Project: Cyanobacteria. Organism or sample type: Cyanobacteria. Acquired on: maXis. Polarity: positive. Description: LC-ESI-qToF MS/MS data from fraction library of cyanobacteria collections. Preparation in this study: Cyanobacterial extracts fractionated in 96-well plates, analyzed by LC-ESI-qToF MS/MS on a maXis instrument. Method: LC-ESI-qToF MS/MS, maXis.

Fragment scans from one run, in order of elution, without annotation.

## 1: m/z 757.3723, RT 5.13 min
  (195.064 : 56)
  (281.098 : 100)
  (309.130 : 89)
  (367.137 : 59)
  (385.146 : 54)
  (395.167 : 67)
  (453.171 : 54)
  (471.181 : 72)
  (481.205 : 63)
  (557.220 : 64)

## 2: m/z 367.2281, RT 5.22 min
  (216.016 : 10)
  (223.063 : 9)
  (234.041 : 9)
  (248.142 : 9)
  (255.092 : 8)
  (291.192 : 100)
  (292.196 : 11)
  (302.204 : 9)
  (365.217 : 11)
  (365.261 : 11)

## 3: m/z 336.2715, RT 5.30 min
  (161.095 : 19)
  (164.105 : 22)
  (165.112 : 100)
  (180.100 : 50)
  (183.120 : 19)
  (194.115 : 42)
  (206.118 : 24)
  (235.127 : 18)
  (283.086 : 20)
  (318.241 : 76)

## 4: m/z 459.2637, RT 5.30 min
  (206.087 : 48)
  (331.151 : 61)
  (339.194 : 81)
  (371.224 : 50)
  (381.204 : 55)
  (399.213 : 100)
  (400.211 : 70)
  (441.234 : 62)
  (456.767 : 66)
  (457.250 : 83)

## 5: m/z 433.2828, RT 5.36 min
  (200.918 : 37)
  (226.958 : 32)
  (253.106 : 33)
  (271.155 : 55)
  (305.137 : 100)
  (313.201 : 36)
  (356.190 : 34)
  (415.244 : 36)
  (430.205 : 33)
  (431.759 : 33)

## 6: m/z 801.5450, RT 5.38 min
  (221.114 : 96)
  (305.133 : 85)
  (313.174 : 84)
  (331.150 : 87)
  (363.206 : 89)
  (380.999 : 100)
  (392.890 : 96)
  (597.349 : 100)
  (602.115 : 89)
  (770.364 : 84)

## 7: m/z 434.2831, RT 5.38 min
  (109.103 : 28)
  (131.083 : 27)
  (279.122 : 39)
  (305.132 : 100)
  (306.140 : 28)
  (373.200 : 38)
  (387.259 : 29)
  (431.240 : 43)
  (431.273 : 35)
  (432.268 : 33)

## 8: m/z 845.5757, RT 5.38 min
  (307.158 : 40)
  (313.172 : 89)
  (325.167 : 30)
  (326.178 : 37)
  (343.181 : 47)
  (442.780 : 27)
  (575.353 : 100)
  (576.362 : 46)
  (577.362 : 33)
  (581.378 : 30)

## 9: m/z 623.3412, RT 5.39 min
  (135.086 : 66)
  (291.186 : 80)
  (292.192 : 100)
  (313.131 : 66)
  (313.176 : 76)
  (441.692 : 73)
  (448.097 : 64)
  (461.250 : 64)
  (543.193 : 64)
  (621.340 : 73)

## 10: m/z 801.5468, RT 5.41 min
  (214.134 : 49)
  (325.109 : 45)
  (375.247 : 46)
  (488.324 : 48)
  (489.323 : 50)
  (532.280 : 47)
  (587.242 : 48)
  (660.679 : 47)
  (797.549 : 76)
  (798.543 : 100)

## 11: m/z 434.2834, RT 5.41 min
  (133.084 : 57)
  (169.043 : 52)
  (244.186 : 52)
  (307.156 : 100)
  (313.173 : 55)
  (325.167 : 62)
  (333.205 : 62)
  (337.196 : 60)
  (428.757 : 56)
  (432.275 : 91)

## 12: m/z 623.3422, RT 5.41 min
  (121.103 : 57)
  (204.052 : 59)
  (257.193 : 61)
  (265.104 : 62)
  (269.208 : 100)
  (357.146 : 83)
  (406.270 : 70)
  (413.134 : 61)
  (522.174 : 62)
  (621.278 : 66)
